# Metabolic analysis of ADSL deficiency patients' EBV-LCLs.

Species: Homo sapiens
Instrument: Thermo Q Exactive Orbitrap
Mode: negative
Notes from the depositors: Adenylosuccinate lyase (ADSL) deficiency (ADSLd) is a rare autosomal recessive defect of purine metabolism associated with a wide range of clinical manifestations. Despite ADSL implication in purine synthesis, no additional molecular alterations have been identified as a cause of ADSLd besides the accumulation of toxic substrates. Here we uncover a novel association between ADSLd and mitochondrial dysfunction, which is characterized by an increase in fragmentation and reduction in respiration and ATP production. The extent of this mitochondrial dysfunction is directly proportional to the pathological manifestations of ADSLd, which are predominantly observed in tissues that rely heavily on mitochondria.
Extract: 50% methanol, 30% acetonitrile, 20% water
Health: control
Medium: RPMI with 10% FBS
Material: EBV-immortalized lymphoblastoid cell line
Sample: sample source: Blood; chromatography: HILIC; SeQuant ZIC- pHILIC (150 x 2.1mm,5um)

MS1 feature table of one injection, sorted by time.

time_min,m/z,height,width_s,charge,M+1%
1.91,140.919,2.0e5,35,1,18
1.91,475.171,7.8e4,20,-,-
1.91,172.992,7.3e4,14,-,-
1.91,166.023,6.2e4,18,-,-
1.93,222.915,7.5e4,16,-,-
1.93,84.991,7.3e4,15,-,-
1.93,75.001,7.2e4,6,-,-
1.93,393.229,5.9e4,14,-,-
1.95,477.169,7.5e4,21,-,-
1.95,251.148,6.0e4,40,-,-
1.97,102.056,7.1e5,30,-,-
1.97,103.999,5.9e5,27,-,-
1.97,80.917,2.7e5,40,-,-
1.97,75.002,1.9e5,8,-,-
1.97,315.058,6.8e4,20,-,-
1.97,89.043,6.5e4,21,-,-
1.97,103.015,6.0e4,26,-,-
1.97,262.908,5.8e4,16,-,-
2.00,100.004,6.9e4,28,-,-
2.02,98.025,4.3e5,113,-,-
2.02,480.311,7.0e4,18,-,-
2.04,98.949,1.3e5,13,-,-
2.04,124.002,9.5e4,30,-,-
2.04,137.024,9.0e4,16,-,-
2.04,104.987,8.5e4,8,-,-
2.04,71.014,8.3e4,9,-,-
2.04,126.056,7.0e4,34,-,-
2.06,125.900,1.5e5,11,-,-
2.06,244.906,6.8e4,6,-,-
2.06,111.009,6.6e4,30,-,-
2.06,252.169,5.9e4,11,-,-
2.08,75.027,1.6e5,8,-,-
2.10,109.041,1.0e5,33,-,-
2.10,120.046,7.7e4,13,-,-
2.12,103.999,7.5e5,49,-,-
2.12,248.973,7.2e5,309,-,-
2.12,219.208,8.1e4,6,-,-
2.12,140.035,7.9e4,6,-,-
2.12,76.988,7.2e4,23,-,-
2.12,328.156,6.9e4,10,-,-
2.14,116.960,8.5e4,14,-,-
2.14,259.119,6.0e4,13,-,-
2.16,199.007,2.2e5,13,-,-
2.16,202.109,1.8e5,10,-,-
2.18,75.007,6.8e5,10,-,-
2.18,75.007,6.8e5,11,-,-
2.18,75.002,4.6e5,8,-,-
2.18,75.016,3.7e5,10,-,-
2.18,75.026,1.3e5,22,-,-
2.18,165.056,8.2e4,9,-,-
2.18,139.007,7.9e4,8,-,-
2.18,97.041,7.7e4,6,-,-
2.20,125.900,2.9e5,11,-,-
2.20,231.088,1.1e5,11,-,-
2.20,113.036,8.0e4,11,-,-
2.20,249.782,7.8e4,5,-,-
2.20,207.830,7.3e4,19,-,-
2.20,163.077,6.6e4,20,-,-
2.20,121.066,6.4e4,7,-,-
2.23,176.039,1.7e5,15,-,-
2.23,92.026,8.6e4,6,-,-
2.23,139.976,7.8e4,9,-,-
2.23,137.061,6.3e4,11,-,-
2.25,77.013,6.9e5,7,-,-
2.25,107.934,2.6e5,87,-,-
2.25,205.832,1.9e5,15,-,-
2.25,203.834,1.8e5,10,-,-
2.25,171.012,1.3e5,13,-,-
2.25,136.048,9.0e4,6,-,-
2.25,75.019,8.0e4,18,-,-
2.27,105.936,6.8e5,115,-,-
2.27,80.012,4.9e5,165,-,-
2.27,192.067,2.7e5,7,-,-
2.27,166.957,2.4e5,99,-,-
2.27,115.001,1.8e5,10,-,-
2.27,268.925,1.1e5,25,-,-
2.27,109.996,6.4e4,14,-,-
2.27,172.040,6.4e4,5,-,-
2.27,440.861,6.3e4,6,-,-
2.27,183.139,6.3e4,15,-,-
2.27,136.863,5.9e4,9,-,-
2.29,77.013,8.5e5,15,-,-
2.29,162.960,5.7e5,48,-,-
2.29,400.868,2.4e5,17,-,-
2.29,294.904,2.4e5,31,-,-
2.29,219.107,1.6e5,14,-,-
2.29,312.012,1.3e5,7,-,-
2.29,186.974,1.1e5,10,-,-
2.29,162.903,8.2e4,6,-,-
2.29,186.114,8.0e4,7,-,-
2.29,75.020,7.8e4,21,-,-
2.29,377.984,7.3e4,11,-,-
2.29,272.922,7.0e4,12,-,-
2.29,254.882,6.7e4,14,-,-
2.29,108.046,6.2e4,12,-,-
2.31,108.996,6.5e5,21,-,-
2.31,228.932,6.0e5,41,-,-
2.31,334.897,2.4e5,36,-,-
2.31,154.947,2.0e5,45,-,-
2.31,174.955,1.3e5,36,-,-
2.31,219.187,1.2e5,21,-,-
2.31,252.884,6.6e4,9,-,-
2.31,167.035,6.5e4,47,-,-
2.33,80.917,1.8e5,5,-,-
2.33,71.012,1.4e5,26,-,-
2.33,310.878,7.9e4,10,-,-
2.33,163.113,6.8e4,10,-,-
2.33,88.004,6.7e4,14,-,-
2.35,76.970,2.8e5,43,-,-
2.35,133.051,6.5e4,11,-,-
2.37,204.913,1.0e5,14,-,-
2.37,190.016,9.7e4,43,-,-
2.37,72.009,7.1e4,11,-,-
2.37,89.043,5.9e4,9,-,-
2.39,75.003,4.3e5,12,-,-
2.39,219.164,1.4e5,60,-,-
2.39,235.954,1.1e5,16,-,-
2.39,146.966,9.4e4,14,-,-
2.39,315.058,8.7e4,30,-,-
2.39,280.983,7.1e4,6,-,-
2.41,75.016,3.7e5,19,-,-
2.41,188.939,2.6e5,120,-,-
2.41,122.968,2.5e5,106,-,-
2.41,75.017,1.3e5,6,-,-
2.41,117.929,1.0e5,45,-,-
2.41,272.884,6.9e4,16,-,-
2.43,115.004,1.7e5,39,-,-
2.43,221.150,9.2e4,61,-,-
2.43,290.030,7.4e4,72,-,-
2.43,111.009,6.7e4,31,-,-
2.45,279.233,2.0e5,16,-,-
2.45,265.148,1.6e5,15,-,-
2.45,444.200,1.2e5,16,-,-
2.45,118.005,1.0e5,25,-,-
2.45,764.566,6.9e4,8,-,-
2.48,73.030,5.3e5,108,-,-
2.48,266.741,7.0e4,11,-,-
2.48,84.991,6.2e4,10,-,-
2.48,210.114,6.2e4,11,-,-
2.50,130.931,8.7e5,9,-,-
2.50,154.087,7.2e5,9,-,-
2.50,141.067,5.3e5,13,-,-
2.50,132.929,4.0e5,9,-,-
2.50,240.144,2.1e5,15,-,-
2.50,164.083,2.1e5,16,-,-
2.50,152.072,2.1e5,9,-,-
2.50,248.080,2.0e5,8,-,-
2.50,262.145,1.6e5,18,-,-
2.50,277.145,1.3e5,10,-,-
2.50,193.051,9.7e4,10,-,-
2.50,258.782,8.6e4,11,-,-
2.50,214.071,7.8e4,57,-,-
2.50,154.943,6.5e4,26,-,-
2.50,339.905,6.1e4,13,-,-
2.50,219.208,5.9e4,23,-,-
2.52,214.833,5.6e5,10,1,14
2.52,238.109,4.7e5,10,-,-
2.52,116.935,4.6e5,8,-,-
2.52,212.835,4.5e5,10,-,-
2.52,100.041,4.1e5,304,-,-
2.52,171.066,4.0e5,9,-,-
2.52,95.980,3.9e5,89,-,-
2.52,196.867,3.7e5,15,-,-
2.52,129.019,3.5e5,10,-,-
2.52,194.869,3.2e5,25,-,-
2.52,260.129,2.2e5,9,-,-
2.52,227.093,2.1e5,10,-,-
2.52,464.315,1.9e5,5,-,-
2.52,127.897,1.6e5,62,-,-
2.52,337.907,1.4e5,18,-,-
2.52,205.867,1.4e5,5,-,-
2.52,203.869,1.3e5,5,-,-
2.52,386.183,1.2e5,16,-,-
2.52,213.186,1.2e5,71,-,-
2.52,242.177,1.1e5,8,-,-
2.52,135.971,9.8e4,18,-,-
2.52,330.172,9.7e4,16,-,-
2.52,325.156,9.7e4,11,-,-
2.52,281.140,9.2e4,8,-,-
2.52,152.986,8.8e4,8,-,-
2.52,269.140,8.6e4,11,-,-
2.52,169.123,8.2e4,30,-,-
2.52,295.119,7.5e4,6,-,-
2.52,171.031,7.3e4,47,-,-
2.52,253.145,7.3e4,31,-,-
2.52,193.087,6.9e4,29,-,-
2.52,349.166,6.6e4,5,-,-
2.52,223.798,6.6e4,6,-,-
2.52,309.135,6.6e4,8,-,-
2.52,254.104,6.4e4,14,-,-
2.52,221.801,6.2e4,8,-,-
2.54,157.051,6.2e5,5,-,-
2.54,143.071,5.9e5,31,-,-
2.54,117.056,5.3e5,6,-,-
2.54,480.310,5.1e5,6,-,-
2.54,202.109,4.1e5,5,-,-
2.54,199.061,3.6e5,6,-,-
2.54,125.900,3.5e5,11,-,-
2.54,556.326,3.3e5,5,-,-
2.54,241.073,3.3e5,6,-,-
